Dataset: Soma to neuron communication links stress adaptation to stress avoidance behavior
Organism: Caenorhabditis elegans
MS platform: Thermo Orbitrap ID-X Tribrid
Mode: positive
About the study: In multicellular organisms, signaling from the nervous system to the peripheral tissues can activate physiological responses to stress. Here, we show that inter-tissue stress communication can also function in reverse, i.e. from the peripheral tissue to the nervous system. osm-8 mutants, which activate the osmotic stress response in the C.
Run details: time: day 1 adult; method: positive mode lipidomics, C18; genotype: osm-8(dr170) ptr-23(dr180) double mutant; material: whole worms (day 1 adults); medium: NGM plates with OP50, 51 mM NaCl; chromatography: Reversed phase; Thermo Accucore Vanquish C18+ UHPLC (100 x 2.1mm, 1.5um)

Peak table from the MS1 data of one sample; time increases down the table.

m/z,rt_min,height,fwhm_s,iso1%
994.7855,19.79,4.5e5,9,67
767.6950,19.79,2.8e5,6,-
808.7384,19.79,2.8e5,8,-
942.8116,19.79,2.6e5,17,76
1097.9189,19.79,2.5e5,12,81
1112.9381,19.79,2.0e5,21,-
757.6837,19.79,1.9e5,8,-
678.6391,19.82,1.8e6,8,50
716.6549,19.82,1.7e6,6,47
706.6707,19.82,7.6e5,8,-
744.6863,19.82,6.2e5,8,67
748.7173,19.82,6.1e5,8,45
786.7331,19.82,4.2e5,9,66
652.6237,19.82,3.0e5,11,-
719.6658,19.82,2.7e5,6,-
661.6127,19.82,2.6e5,6,-
793.6311,19.82,2.4e5,9,57
762.7323,19.82,2.2e5,8,56
800.7482,19.82,1.9e5,6,-
940.7963,19.82,1.9e5,11,65
1071.9037,19.82,1.9e5,8,73
635.5972,19.82,1.6e5,8,-
984.7988,19.84,8.5e5,8,61
702.6757,19.84,4.9e5,9,45
730.7069,19.84,3.0e5,6,-
772.7535,19.84,2.3e5,6,72
928.7946,19.84,2.3e5,30,-
859.7573,19.84,1.5e5,17,-
820.7386,19.87,1.3e6,8,66
755.6154,19.87,8.6e5,6,55
872.7096,19.87,2.5e5,6,-
781.6313,19.89,1.2e6,8,50
847.7574,19.89,1.0e6,8,-
956.8271,19.89,2.2e5,14,85
880.7953,19.89,2.1e5,8,-
921.6933,19.89,1.8e5,9,77
918.8114,19.92,9.4e5,8,57
890.7803,19.92,6.1e5,26,52
818.7052,19.92,4.0e5,8,-
850.7488,19.92,2.1e5,23,65
892.7957,19.94,5.5e5,9,-
624.6282,19.94,3.1e5,9,-
946.8428,19.94,2.9e5,21,85
857.6622,19.94,2.7e5,6,47
1085.9193,19.94,2.2e5,15,85
1018.8178,19.94,2.1e5,23,-
882.7415,19.94,1.7e5,11,-
736.7176,19.97,1.8e6,6,47
770.7017,19.97,1.4e6,6,-
998.8147,19.97,9.7e5,9,71
933.6935,19.97,8.8e5,6,-
954.7541,19.97,7.5e5,8,74
872.7697,19.97,4.7e5,14,67
707.6705,19.97,4.5e5,17,-
1012.8290,19.97,4.3e5,8,-
726.6613,19.97,4.2e5,6,-
751.5615,19.97,3.9e5,99,-
727.6639,19.97,3.4e5,8,-
908.7600,19.97,3.1e5,8,-
866.7793,19.97,2.9e5,9,-
807.6467,19.97,2.6e5,11,60
393.2907,19.97,2.0e5,204,-
704.6551,19.97,1.9e5,12,-
486.3424,19.97,1.5e5,46,-
710.7021,19.99,3.6e5,6,-
883.6779,19.99,3.1e5,6,-
809.7421,19.99,2.4e5,9,-
819.6468,19.99,1.8e5,17,-
675.6282,20.02,1.8e6,5,49
793.7109,20.02,1.5e6,11,-
734.7382,20.02,1.5e6,9,51
733.6812,20.02,1.4e6,6,-
834.7544,20.02,1.1e6,17,60
690.6756,20.02,9.4e5,8,45
647.6335,20.02,7.1e5,9,52
769.6311,20.02,5.5e5,9,56
728.6913,20.02,4.0e5,6,37
760.7537,20.02,3.6e5,8,-
718.7062,20.02,2.6e5,9,-
774.7693,20.02,1.9e5,6,-
932.8271,20.04,5.4e5,12,59
870.7431,20.04,2.7e5,8,-
845.6623,20.04,2.7e5,11,44
746.5631,20.04,1.8e5,70,-
906.8111,20.07,8.0e5,8,66
916.7958,20.07,5.2e5,21,59
947.7095,20.07,5.0e5,6,-
878.7798,20.07,4.0e5,11,73
983.7815,20.07,3.9e5,8,-
944.8258,20.07,2.7e5,11,88
1019.8216,20.07,2.4e5,20,-
960.8580,20.07,2.0e5,29,-
935.8450,20.07,1.9e5,11,-
534.3636,20.07,1.6e5,55,-
968.7701,20.09,1.0e6,12,77
1024.8297,20.09,7.8e5,8,70
782.6345,20.09,5.4e5,8,-
896.7585,20.09,2.9e5,11,-
1111.9347,20.09,2.1e5,8,-
1125.9497,20.09,2.0e5,8,-
871.6779,20.09,1.9e5,15,-
963.8199,20.09,1.6e5,20,-
886.7493,20.09,1.6e5,6,-
996.8017,20.09,1.5e5,9,-
726.6603,20.12,6.1e5,6,-
934.7755,20.12,4.6e5,8,-
464.3731,20.12,4.2e5,90,-
909.6938,20.12,3.4e5,6,42
975.8199,20.12,2.5e5,11,-
372.2743,20.12,1.9e5,239,-
938.7801,20.12,1.5e5,9,-
897.6939,20.12,1.5e5,12,80
718.6705,20.14,1.7e6,8,51
719.7021,20.14,1.1e6,6,-
654.6394,20.14,9.4e5,6,-
666.6393,20.14,8.3e5,6,49
781.7114,20.14,7.9e5,8,-
822.7545,20.14,7.7e5,8,74
724.7173,20.14,5.8e5,5,-
788.7486,20.14,5.7e5,8,-
746.7018,20.14,5.5e5,6,-
736.7178,20.14,4.7e5,6,-
802.7643,20.14,3.8e5,6,-
998.8491,20.14,3.2e5,5,-
988.8315,20.14,3.0e5,14,79
833.6625,20.14,2.9e5,9,43
757.6309,20.14,2.5e5,6,-
994.8187,20.17,7.4e5,6,55
924.8005,20.17,7.0e5,9,-
920.8259,20.17,4.4e5,9,61
930.8115,20.17,4.3e5,9,76
884.7590,20.17,4.2e5,11,-
859.6781,20.17,3.3e5,8,-
914.7798,20.17,2.7e5,27,-
858.7476,20.17,2.3e5,30,-
1095.9401,20.17,2.1e5,8,80
1001.8348,20.17,1.8e5,14,-
948.8568,20.17,1.7e5,38,-
795.6468,20.20,1.4e6,8,64
732.7228,20.20,9.0e5,5,54
832.7201,20.20,7.0e5,6,-
894.8098,20.20,2.9e5,8,-
274.2739,20.20,2.1e5,94,-
923.7087,20.20,2.0e5,11,72
936.7123,20.20,1.9e5,8,-
1012.8300,20.22,7.2e5,6,82
460.3631,20.22,4.6e5,117,-
1020.8348,20.22,3.1e5,8,-
402.2848,20.22,3.0e5,75,-
912.7657,20.22,2.9e5,11,51
948.7945,20.22,2.9e5,23,-
922.7720,20.22,2.7e5,11,-
970.8187,20.22,1.9e5,6,-
1099.9341,20.22,1.9e5,26,-
280.1623,20.22,1.6e5,89,-
740.6760,20.25,1.7e6,5,54
886.7837,20.25,8.6e5,15,53
972.8013,20.25,8.3e5,11,93
996.8338,20.25,7.6e5,8,71
885.6934,20.25,3.7e5,11,49
821.6626,20.25,3.7e5,11,43
1000.8303,20.25,2.7e5,15,-
730.7067,20.25,2.5e5,8,59
488.3216,20.25,1.9e5,87,-
1028.8629,20.25,1.5e5,8,-
744.6860,20.27,7.4e5,8,60
928.7937,20.27,2.4e5,9,-
908.8228,20.27,2.0e5,27,-
783.6465,20.30,6.4e5,8,43
970.7853,20.30,6.1e5,14,-
722.6845,20.30,5.7e5,6,-
685.6100,20.30,5.1e5,8,48
776.7491,20.30,4.6e5,14,55
734.7020,20.30,4.2e5,9,-
736.7536,20.30,2.8e5,14,-
502.3372,20.30,1.9e5,113,-
1038.8453,20.30,1.7e5,9,-
494.4110,20.30,1.5e5,26,-
950.8171,20.32,9.1e5,11,61
809.6623,20.32,8.9e5,6,49
910.7758,20.32,6.3e5,11,-
872.7585,20.32,4.7e5,11,-
847.6773,20.32,4.1e5,9,47
926.7800,20.32,2.9e5,8,-
432.3317,20.32,2.3e5,26,-
400.2692,20.32,2.0e5,67,-
1008.8345,20.32,1.8e5,18,-
901.8042,20.35,1.4e6,11,-
754.6914,20.35,1.4e6,6,-
984.8003,20.35,1.3e6,8,57
976.8325,20.35,1.0e6,8,75
936.7908,20.35,8.2e5,8,-
835.6778,20.35,5.1e5,8,39
911.7090,20.35,4.4e5,6,-
984.8336,20.35,4.3e5,12,-
480.3955,20.35,2.7e5,67,-
284.2947,20.35,1.7e5,116,-
534.3269,20.35,1.5e5,21,-
1010.8491,20.37,6.9e5,6,69
736.7182,20.37,4.3e5,12,-
